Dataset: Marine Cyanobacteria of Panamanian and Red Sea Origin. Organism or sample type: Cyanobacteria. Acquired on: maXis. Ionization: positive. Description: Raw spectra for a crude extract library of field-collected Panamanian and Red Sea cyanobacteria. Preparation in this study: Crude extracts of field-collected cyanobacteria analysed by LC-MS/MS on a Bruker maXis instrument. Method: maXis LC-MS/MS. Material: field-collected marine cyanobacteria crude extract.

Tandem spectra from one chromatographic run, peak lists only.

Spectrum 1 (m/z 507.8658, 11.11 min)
Very strong: 507.8668 / 499.8536 / 499.3527 / 373.2144 / 177.1117 / 133.0857. Strong: 384.2386 / 373.7191 / 341.3462 / 276.1506 / 232.1302 / 199.1253 / 188.1028 / 155.0993.

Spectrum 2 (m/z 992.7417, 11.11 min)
Very strong: 992.7438. Strong: 133.0853. Medium: 989.6590 / 989.6059 / 311.2987 / 177.1124 / 134.0877 / 117.0886. Weak: 975.7074 / 794.3418 / 554.3864 / 349.2726 / 221.1355 / 160.1150.

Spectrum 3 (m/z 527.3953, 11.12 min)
Very strong: 521.3691. Strong: 527.3912 / 521.8693 / 395.2265 / 133.0844. Medium: 525.2818 / 518.8890 / 395.7295 / 336.2540 / 289.1608 / 232.1296 / 188.1021 / 177.1108 / 144.0785.

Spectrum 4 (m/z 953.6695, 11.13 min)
Very strong: 953.6730. Medium: 950.7020 / 949.7161. Weak: 951.7387 / 951.6027 / 646.2249 / 645.2281 / 627.2007 / 573.1961 / 572.1846 / 556.1818 / 555.1852 / 513.1765 / 133.0844.

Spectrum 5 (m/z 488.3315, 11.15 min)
Very strong: 488.3321. Strong: 177.1124. Medium: 486.4625 / 485.8554 / 478.3403 / 477.8459 / 477.3394 / 221.1379 / 133.0835. Weak: 363.2224 / 243.1529 / 199.1254 / 155.0988 / 134.0880.

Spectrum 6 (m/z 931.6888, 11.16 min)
Very strong: 931.6912. Strong: 353.2183. Medium: 607.2563 / 537.3956 / 530.3243 / 478.3210 / 477.3192 / 441.2609 / 341.3459 / 309.1897 / 265.1674 / 221.1485 / 177.1144 / 133.0882.

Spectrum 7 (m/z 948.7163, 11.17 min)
Very strong: 948.7194. Strong: 133.0860. Medium: 177.1114 / 134.0887. Weak: 946.5981 / 945.5995 / 944.6055 / 931.6854 / 221.1354 / 175.0954 / 133.1145 / 131.0720 / 127.1458 / 99.1180.

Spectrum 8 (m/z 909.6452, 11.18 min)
Very strong: 909.6498. Weak: 907.6395 / 907.5391 / 906.6783 / 905.6912 / 905.5634 / 904.6824 / 792.5964 / 577.7904 / 368.1957 / 310.0981 / 177.1076 / 133.0871 / 125.0554.

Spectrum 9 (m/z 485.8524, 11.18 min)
Very strong: 477.8436 / 477.3396 / 221.1345 / 177.1105 / 133.0854. Strong: 485.8474 / 483.3678 / 481.2605 / 478.3422 / 362.2245 / 351.1996 / 265.1617 / 243.1474 / 166.0882.

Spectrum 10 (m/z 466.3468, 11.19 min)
Very strong: 243.1522 / 199.1215 / 177.1131 / 155.0975 / 133.0842. Strong: 459.2796 / 455.8214 / 340.7133 / 340.2084 / 329.1906 / 318.1952 / 274.1579 / 221.1359 / 146.0948.

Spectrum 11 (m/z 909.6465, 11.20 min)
Very strong: 909.6494. Weak: 907.7001 / 907.6038 / 906.6923 / 905.6930 / 133.0886.

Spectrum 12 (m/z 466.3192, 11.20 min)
Very strong: 466.3183. Medium: 455.3277 / 340.7083 / 340.2080 / 243.1508 / 221.1361 / 199.1248 / 177.1107 / 155.0977 / 146.0945 / 133.0858. Weak: 330.1870 / 329.6856 / 329.1865.

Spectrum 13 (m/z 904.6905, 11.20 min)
Very strong: 904.6926. Medium: 887.6676 / 177.1114 / 133.0860. Weak: 902.5367 / 901.5945 / 888.6522 / 607.2502 / 488.8568 / 477.3185 / 341.3399 / 311.2934 / 183.2125 / 141.1591.

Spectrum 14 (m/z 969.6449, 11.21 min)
Very strong: 969.6465. Medium: 967.6463 / 967.5845 / 966.6479 / 966.5694 / 910.6563 / 909.6559 / 691.2410 / 646.4496 / 556.2031 / 555.1805 / 393.3008 / 331.1599 / 309.1603.

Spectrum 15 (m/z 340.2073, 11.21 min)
Very strong: 338.3427. Strong: 256.2627. Medium: 338.1542 / 293.2019 / 257.2666 / 240.2317 / 198.1802 / 130.1582 / 128.1434 / 124.0831.

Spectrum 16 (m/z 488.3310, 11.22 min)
Very strong: 488.3330. Weak: 486.3561 / 485.8536 / 478.3458 / 477.8417 / 477.3418 / 377.2107 / 351.6992 / 351.1995 / 254.1421 / 188.1027 / 177.1117 / 166.0881 / 133.0878.

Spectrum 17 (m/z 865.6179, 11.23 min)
Very strong: 865.6232. Weak: 863.6492 / 863.5681 / 863.3217 / 862.6735 / 861.6508 / 535.3008 / 350.1748 / 203.1248.

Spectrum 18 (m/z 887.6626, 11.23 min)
Very strong: 887.6632. Strong: 883.5963 / 177.1120 / 133.0848. Medium: 885.5466 / 580.4808 / 397.2372 / 385.3666 / 353.2088 / 341.3368 / 309.1865 / 265.1572 / 221.1355 / 134.0890.

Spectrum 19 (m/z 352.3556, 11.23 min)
Very strong: 352.3575. Medium: 331.3010 / 313.2954 / 205.0709 / 170.1587 / 149.0951.

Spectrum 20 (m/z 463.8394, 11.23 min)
Very strong: 455.3292 / 329.1873. Strong: 456.3341 / 340.2082 / 329.6869 / 265.1633 / 232.1270 / 199.1236 / 188.1020 / 177.1101 / 155.1003 / 133.0857. Medium: 221.1373 / 210.1114.

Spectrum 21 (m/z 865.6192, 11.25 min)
Very strong: 865.6234. Weak: 863.5724 / 862.6751 / 861.6627 / 133.0856.

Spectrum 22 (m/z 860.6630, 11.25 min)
Very strong: 860.6658. Medium: 844.6359 / 843.6483 / 177.1108 / 133.0856. Weak: 858.5930 / 857.5556 / 845.6498 / 635.6991 / 560.4688 / 529.3116 / 311.2893 / 221.1365 / 146.1254.

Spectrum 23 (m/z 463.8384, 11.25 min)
Very strong: 455.3257 / 329.1871. Strong: 463.8379 / 456.3351 / 455.8317 / 329.6938 / 254.1400 / 232.1297 / 221.1411 / 188.0994 / 177.1099 / 144.0777 / 102.0655. Medium: 419.2258.

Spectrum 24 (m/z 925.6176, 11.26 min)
Very strong: 925.6193. Strong: 922.0128. Medium: 924.0150 / 923.5782 / 923.0122 / 922.6316 / 866.6346 / 865.6367 / 477.3148 / 184.0751. Weak: 451.2603 / 263.1471 / 225.1485 / 185.1152.

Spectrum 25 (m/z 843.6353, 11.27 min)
Very strong: 843.6381. Strong: 385.3667. Medium: 839.4855 / 605.4740 / 591.3606 / 386.3675 / 341.3397 / 265.1651 / 221.1416 / 177.1108 / 169.1960 / 133.0859 / 117.0887. Weak: 353.2155.

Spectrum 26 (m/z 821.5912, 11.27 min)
Very strong: 821.5945. Weak: 819.6588 / 819.5443 / 818.6389 / 818.4929 / 817.6445 / 817.5099 / 813.4352 / 799.8955 / 592.5085 / 466.8169 / 317.8830 / 224.0525 / 137.0975.

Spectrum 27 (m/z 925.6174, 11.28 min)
Very strong: 925.6147 / 922.0119. Strong: 923.0154. Medium: 924.0316 / 923.5999 / 923.5301 / 922.5448 / 867.6213 / 865.6334 / 790.0101 / 477.3131 / 465.3270 / 181.1965 / 171.0672.

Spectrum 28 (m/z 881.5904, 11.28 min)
Very strong: 881.5937. Medium: 880.0156 / 879.6054 / 221.1364 / 153.0576. Weak: 879.5250 / 755.5363 / 577.5167 / 385.3747 / 177.1249.

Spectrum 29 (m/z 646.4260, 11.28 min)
Very strong: 646.4264 / 559.2703. Strong: 633.3014 / 587.2664 / 280.1532. Medium: 644.4159 / 644.3670 / 586.4149 / 561.2908 / 560.2521 / 549.2889 / 485.2450 / 473.2343 / 260.1264.

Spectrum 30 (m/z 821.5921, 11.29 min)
Very strong: 821.5964. Weak: 819.5470 / 818.6464 / 818.5042 / 817.6385.

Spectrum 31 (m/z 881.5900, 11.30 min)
Very strong: 881.5926. Medium: 591.2593. Weak: 874.3283 / 833.6684 / 811.6001 / 799.6289 / 543.2531 / 133.0812.

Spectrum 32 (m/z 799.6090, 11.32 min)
Very strong: 799.6129. Medium: 385.3676 / 342.3443 / 341.3400 / 309.1904 / 265.1637 / 221.1342 / 219.1304 / 177.1112 / 161.1142 / 133.0852. Weak: 547.3350 / 266.1678 / 184.0726.

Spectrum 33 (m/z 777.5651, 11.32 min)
Very strong: 777.5696. Weak: 775.6107 / 775.5128 / 775.2833 / 774.6228 / 773.6138 / 755.4431 / 474.3114 / 334.1677 / 333.2013 / 166.0763 / 147.1130 / 140.0759 / 105.0679.

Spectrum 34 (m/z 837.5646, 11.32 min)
Very strong: 837.5698. Medium: 835.5786 / 835.4912 / 833.5140 / 768.5641 / 439.3880 / 341.3439 / 309.1819 / 252.2136 / 221.1379 / 184.0670 / 179.1412 / 165.1379 / 149.1390.

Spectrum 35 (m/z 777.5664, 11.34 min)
Very strong: 777.5715. Weak: 775.5135 / 774.6235 / 773.6157.

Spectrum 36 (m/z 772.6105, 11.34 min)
Very strong: 772.6157. Medium: 756.5837 / 755.5929 / 307.2248 / 133.0840. Weak: 757.5864 / 469.2825 / 359.2554 / 341.3384 / 311.2895 / 265.1665 / 221.1376 / 177.1140 / 131.0895.

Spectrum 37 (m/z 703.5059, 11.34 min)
Very strong: 703.5093 / 570.4729. Strong: 571.4709 / 316.2459 / 298.2377 / 270.2437 / 252.2323. Medium: 701.5092 / 552.4644 / 470.3134 / 314.2696 / 288.2540 / 280.2280 / 236.2369.

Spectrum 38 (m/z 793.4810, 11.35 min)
Very strong: 793.4875. Medium: 544.3007 / 543.2923 / 492.2653 / 491.2631. Weak: 791.5344 / 791.4715 / 551.5043 / 543.2397 / 313.2765 / 307.2271 / 243.0752 / 147.1155 / 133.0869.

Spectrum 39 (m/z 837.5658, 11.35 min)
Very strong: 837.5701. Medium: 835.4878 / 195.1186. Weak: 835.5458 / 834.5757 / 802.5316 / 777.5681 / 625.1588 / 447.3802 / 367.1404 / 301.1289 / 221.1406 / 187.0501 / 135.1140.

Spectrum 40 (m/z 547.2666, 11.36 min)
Very strong: 547.2681. Medium: 545.4074 / 519.2746 / 517.2606 / 516.2479 / 505.2459 / 488.2538 / 488.2248 / 487.2420 / 476.2180 / 475.2136 / 473.1940 / 461.1915 / 460.2686.

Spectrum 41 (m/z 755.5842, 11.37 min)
Very strong: 755.5908. Strong: 341.3395 / 177.1126 / 133.0856. Medium: 753.5620 / 753.4954 / 711.5588 / 503.3045 / 385.3678 / 353.2171 / 342.3452 / 309.1947 / 265.1627 / 221.1398.

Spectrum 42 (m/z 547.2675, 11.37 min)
Very strong: 547.2712. Medium: 516.2445 / 504.2536 / 489.2279 / 488.2531 / 487.2432 / 477.2327 / 476.2179 / 473.2034. Weak: 532.2418 / 520.2764 / 491.2374 / 488.2122 / 476.2565.

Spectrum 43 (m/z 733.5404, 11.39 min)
Very strong: 733.5446. Weak: 731.5372 / 731.4983 / 730.5944 / 729.6015.

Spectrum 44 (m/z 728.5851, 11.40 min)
Very strong: 728.5889. Medium: 712.5721 / 711.5612 / 338.3371 / 133.0862. Weak: 726.5368 / 725.4083 / 713.5612 / 599.5065 / 489.3327 / 484.5228 / 413.2715 / 265.1647 / 233.1385.

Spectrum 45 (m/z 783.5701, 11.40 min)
Very strong: 779.5764 / 413.2677 / 393.2969. Strong: 780.5788 / 414.2704 / 394.3002 / 391.2801. Medium: 781.5831 / 415.2704 / 392.2865 / 301.1415 / 184.0756. Weak: 486.2132 / 395.3094.

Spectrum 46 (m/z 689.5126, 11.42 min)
Very strong: 689.5173. Weak: 687.4704 / 686.5452 / 686.4351 / 685.5551 / 555.4848 / 536.4662 / 521.3029 / 518.4484 / 467.3728 / 297.2455 / 172.1146 / 143.0882 / 133.0856.

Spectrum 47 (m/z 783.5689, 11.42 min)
Very strong: 413.2664 / 391.2817. Strong: 780.5776 / 779.5762 / 414.2695 / 393.2967 / 392.2844. Medium: 781.5828 / 415.2725 / 395.3096 / 394.2983 / 301.1379. Weak: 279.1557.

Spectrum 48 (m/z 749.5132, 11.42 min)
Very strong: 749.5137. Medium: 747.5189 / 747.4714 / 746.0475 / 745.4685 / 730.5455 / 729.4852 / 414.2692 / 413.2682 / 354.3087 / 254.2411 / 204.1094. Weak: 165.1232 / 116.0469.

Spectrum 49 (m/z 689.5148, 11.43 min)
Very strong: 689.5182. Weak: 687.4678 / 686.5779 / 685.5665 / 236.2347.

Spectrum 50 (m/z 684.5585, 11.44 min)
Very strong: 684.5638. Strong: 667.5350. Medium: 668.5373 / 177.1114 / 133.0844. Weak: 670.5096 / 669.5447 / 554.4875 / 435.1333 / 341.3424 / 311.2940 / 309.3181 / 309.1872 / 254.2516.

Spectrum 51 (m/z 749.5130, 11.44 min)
Very strong: 749.5160. Medium: 584.4810 / 413.2629 / 391.2781. Weak: 747.5232 / 746.4780 / 745.4946 / 729.5340 / 689.5375 / 667.5510 / 495.3315 / 346.1616 / 312.2494 / 168.0710.

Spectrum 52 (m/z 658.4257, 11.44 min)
Very strong: 658.4316. Strong: 292.1547. Medium: 655.4509 / 598.4057 / 546.3033 / 538.3903 / 487.2844 / 426.2662 / 274.1443 / 257.1169 / 256.1395 / 246.1464 / 229.1412 / 228.1365.

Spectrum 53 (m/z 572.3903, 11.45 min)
Very strong: 572.3898. Strong: 266.1353 / 248.1237 / 202.1225. Medium: 569.4224 / 499.2060 / 463.2233 / 460.2663 / 401.2438 / 400.2436 / 207.1133 / 175.1494 / 175.1126 / 174.1281.

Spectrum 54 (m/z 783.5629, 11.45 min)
Very strong: 413.2659 / 391.2831. Strong: 414.2717 / 392.2842. Medium: 783.5630 / 780.5675 / 779.5775 / 415.2691 / 393.2968 / 307.2299 / 301.1408 / 189.0150 / 184.0750. Weak: 279.1562.

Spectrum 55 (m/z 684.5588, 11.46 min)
Very strong: 684.5609. Medium: 668.5385 / 667.5366 / 177.1098 / 133.0844. Weak: 683.0329 / 669.5364 / 623.5024 / 415.2517 / 397.2430 / 309.1924 / 236.2430 / 221.1396 / 197.2259.

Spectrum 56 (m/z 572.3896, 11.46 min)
Very strong: 572.3915. Medium: 570.8823 / 570.4259 / 569.4235 / 512.3702 / 460.2683 / 400.2442 / 288.1180 / 266.1422 / 248.1287 / 230.1167 / 220.1291 / 212.1573 / 202.1191.

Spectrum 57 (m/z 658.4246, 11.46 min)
Very strong: 658.4274. Strong: 246.1482. Medium: 598.4024 / 538.3853 / 487.2804 / 486.2834 / 426.2522 / 292.1537 / 274.1442 / 256.1327 / 230.1516 / 219.1372 / 207.1390 / 150.1283.

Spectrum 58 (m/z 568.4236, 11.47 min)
Very strong: 568.4272. Strong: 476.3621 / 266.1416 / 248.1278 / 202.1204. Medium: 512.3779 / 477.3675 / 400.2477 / 230.1145 / 220.1338 / 197.1292 / 183.1182 / 157.0995 / 135.1148.

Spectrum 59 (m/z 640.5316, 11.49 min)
Very strong: 640.5353. Strong: 624.5112 / 623.5059. Medium: 638.4814 / 477.3236 / 372.2372 / 371.2316 / 177.1119 / 133.0857. Weak: 385.3721 / 367.1247 / 311.1590 / 229.1321 / 179.1384.

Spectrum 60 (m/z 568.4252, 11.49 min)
Very strong: 266.1402 / 248.1270. Strong: 568.4233 / 512.3817 / 477.3630 / 476.3657 / 460.2689 / 400.2492 / 267.1431 / 230.1194 / 220.1325 / 202.1242 / 175.1107 / 119.0826.

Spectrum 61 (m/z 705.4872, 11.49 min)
Very strong: 705.4916. Medium: 703.5046 / 703.4187 / 702.4390 / 184.0773. Weak: 702.5496 / 702.5016 / 645.4828 / 570.4964 / 519.2662 / 351.1736 / 277.2152 / 174.1322.

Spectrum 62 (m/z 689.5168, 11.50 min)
Very strong: 689.5216. Weak: 685.5662.

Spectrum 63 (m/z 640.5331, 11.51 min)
Very strong: 640.5378. Strong: 623.5082. Medium: 624.5145 / 385.3650 / 177.1139 / 133.0853. Weak: 637.2996 / 625.5192 / 477.3157 / 371.2288 / 341.3383 / 311.2949 / 265.1678 / 127.1484.

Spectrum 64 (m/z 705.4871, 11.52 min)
Very strong: 705.4921. Medium: 703.5338 / 703.4937 / 703.4456 / 702.3805 / 686.6851 / 645.4938 / 623.5045 / 571.4575 / 483.1971 / 447.2606 / 343.1199 / 180.0690. Weak: 487.3718.

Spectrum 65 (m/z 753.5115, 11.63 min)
Very strong: 753.5058. Medium: 751.4742 / 750.5107 / 750.4714 / 749.6097 / 696.4835 / 621.4877 / 620.4829 / 592.4803 / 496.3167 / 495.3199 / 417.3431 / 351.1119 / 129.0368.

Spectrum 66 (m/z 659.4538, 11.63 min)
Very strong: 659.4617. Medium: 657.4150 / 599.4479 / 487.3075 / 465.3309 / 417.2761 / 353.2065 / 333.1431 / 331.1887 / 269.1486 / 264.1599 / 223.1434 / 177.1636 / 155.0821.

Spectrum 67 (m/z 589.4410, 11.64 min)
Very strong: 589.4442. Medium: 587.5761 / 587.4318 / 570.4701 / 568.4235 / 364.1966 / 337.1539 / 334.2477 / 316.2498 / 236.2341 / 218.1611 / 186.0829. Weak: 587.5329 / 150.1333.

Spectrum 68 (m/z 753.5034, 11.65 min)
Very strong: 753.5019. Medium: 710.4944 / 620.4774 / 495.3215. Weak: 751.4927 / 735.4929 / 709.5099 / 638.4892 / 602.4706 / 592.4832 / 460.2999 / 383.2109 / 253.0701 / 205.1010.

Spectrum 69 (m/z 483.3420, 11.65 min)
Very strong: 483.3429 / 423.3220. Medium: 481.3722 / 481.2587 / 466.4483 / 448.4494 / 425.3317 / 424.3279 / 387.3641 / 318.1527 / 284.1498 / 249.1024 / 202.1055 / 137.1302.

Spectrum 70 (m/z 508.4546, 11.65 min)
Very strong: 491.4291. Strong: 492.4315 / 239.1477. Medium: 508.4532 / 493.4347 / 470.1944 / 464.3831 / 463.3944 / 385.3676 / 297.3188 / 251.1438 / 221.1372 / 123.1160 / 73.9944.

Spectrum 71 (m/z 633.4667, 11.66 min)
Very strong: 633.4693. Medium: 631.5641 / 631.4645 / 615.4991 / 577.4519 / 485.2115 / 423.2831 / 372.2679 / 353.2464 / 324.2481 / 311.2426 / 310.2245 / 118.0511 / 100.0386.

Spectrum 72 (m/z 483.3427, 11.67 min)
Very strong: 483.3451. Strong: 423.3223. Medium: 481.2685 / 425.3305 / 424.3212. Weak: 481.4202 / 481.3041 / 464.4546 / 409.3813 / 336.3249 / 305.1194 / 215.1783 / 181.1084 / 150.1325.

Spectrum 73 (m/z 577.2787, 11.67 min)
Very strong: 577.2815. Strong: 550.2864 / 549.2869 / 503.2445. Medium: 575.4202 / 575.2646 / 551.2839 / 504.2438 / 476.2192 / 423.2427 / 422.2466 / 421.2375 / 420.2301 / 406.2146.

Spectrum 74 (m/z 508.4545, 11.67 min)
Very strong: 491.4305. Strong: 508.4557 / 492.4362. Medium: 506.2560 / 493.4393 / 463.2642 / 403.3770 / 341.3380 / 239.1497 / 223.0913 / 221.1321 / 143.0835 / 133.0853 / 97.1069.

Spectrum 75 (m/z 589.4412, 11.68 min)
Very strong: 589.4436. Medium: 587.4399 / 586.4453 / 463.2964 / 186.0885 / 132.1070. Weak: 574.4509 / 543.4155 / 477.2618 / 301.1542 / 277.2158 / 199.1001 / 156.0770 / 116.0560.

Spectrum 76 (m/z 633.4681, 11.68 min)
Very strong: 633.4713. Medium: 631.4385 / 577.4557 / 324.2465 / 223.1408 / 135.1127 / 123.1127. Weak: 614.5500 / 614.4945 / 485.2231 / 333.2247 / 295.2082 / 278.2570 / 175.0995.

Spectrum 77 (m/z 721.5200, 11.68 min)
Very strong: 721.5231. Medium: 719.4635 / 718.5496 / 717.5331 / 663.4947 / 577.2811. Weak: 661.4965 / 510.3228 / 432.7967 / 351.2422 / 261.1329 / 261.0899 / 175.1416 / 137.1300.

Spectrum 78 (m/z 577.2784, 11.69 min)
Very strong: 577.2838 / 549.2859 / 503.2451. Medium: 575.4263 / 550.2894 / 521.2522 / 505.2516 / 504.2472 / 502.2336 / 489.2320 / 476.2196 / 461.1903 / 421.2384 / 420.2238.

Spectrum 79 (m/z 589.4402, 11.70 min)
Very strong: 589.4453. Medium: 587.4635. Weak: 586.4327 / 574.4537 / 568.3028 / 464.3272 / 463.3017 / 377.1896 / 362.2220 / 334.8589 / 186.0933 / 176.0721 / 137.1048 / 111.0442.

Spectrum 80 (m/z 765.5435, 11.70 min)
Very strong: 765.5499. Medium: 763.5010 / 763.4626 / 761.5959 / 533.3652 / 407.3239 / 382.3589 / 306.0253 / 236.1504 / 227.1018 / 146.1121. Weak: 761.5359 / 483.1944 / 309.1325.

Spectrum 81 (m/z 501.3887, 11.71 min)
Very strong: 501.3897. Medium: 499.3605. Weak: 283.2022 / 249.1129.

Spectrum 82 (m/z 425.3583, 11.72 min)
Very strong: 425.3603. Weak: 411.3570 / 331.3051 / 271.2059 / 229.1653 / 227.1495 / 218.1580 / 203.1248 / 175.1099 / 161.0917 / 154.9978 / 147.1129 / 136.1190 / 135.1154.

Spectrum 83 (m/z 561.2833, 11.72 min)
Very strong: 561.2873. Strong: 533.2550 / 532.2467. Medium: 559.3928 / 558.4478 / 534.2575 / 517.2474 / 516.2488 / 515.2417 / 505.2568 / 504.2503 / 503.2177 / 476.2231 / 475.2143.

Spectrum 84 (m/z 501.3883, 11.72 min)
Very strong: 501.3920. Medium: 499.3679 / 482.4541 / 461.3288 / 370.2492 / 276.1378 / 239.2483 / 173.1148.

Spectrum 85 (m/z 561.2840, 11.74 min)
Very strong: 561.2858 / 532.2477. Strong: 533.2511 / 504.2516 / 476.2206. Medium: 517.2487 / 516.2495 / 515.2454 / 505.2526 / 489.2327 / 487.2465 / 477.2231 / 475.2133 / 473.1967.

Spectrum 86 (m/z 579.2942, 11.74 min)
Very strong: 579.2962 / 564.2692. Strong: 577.2807 / 477.2638. Medium: 565.2728 / 504.2495 / 503.2367 / 469.2351 / 423.2456 / 421.2377 / 407.2259 / 291.1760 / 203.1481 / 151.1126.

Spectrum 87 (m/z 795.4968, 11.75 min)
Very strong: 795.5043. Medium: 793.6148 / 793.5226 / 544.2870 / 543.2973 / 501.2243 / 499.2286 / 494.2799 / 493.2817 / 481.2140 / 359.2620. Weak: 792.5764 / 791.5553 / 310.2470.

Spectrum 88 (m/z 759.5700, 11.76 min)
Very strong: 759.5754. Strong: 647.4403. Medium: 757.5899 / 757.5096 / 756.5698 / 648.4477 / 600.4441 / 563.3621 / 535.3162 / 411.1776 / 323.1100 / 249.0930 / 172.1172 / 111.1174.

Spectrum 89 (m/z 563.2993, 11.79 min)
Very strong: 563.3021 / 561.2861. Medium: 536.3069 / 535.3013 / 535.2895 / 535.2783 / 534.2621 / 532.2491 / 517.2573 / 516.2511 / 504.2524 / 461.2400 / 447.2192 / 435.2548.

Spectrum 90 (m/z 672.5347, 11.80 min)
Very strong: 672.5446. Strong: 670.4199 / 670.3756 / 655.5156 / 521.2559 / 498.3496 / 427.2658 / 402.2296 / 351.2159 / 275.2428 / 275.1833 / 215.0699 / 209.1150 / 149.0982.

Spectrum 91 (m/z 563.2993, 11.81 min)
Very strong: 563.3033. Medium: 561.2861 / 535.3005 / 535.2767 / 534.2599 / 448.2191 / 447.2198 / 435.2525. Weak: 536.3022 / 533.2512 / 532.2448 / 517.2580 / 461.2350 / 436.2585.
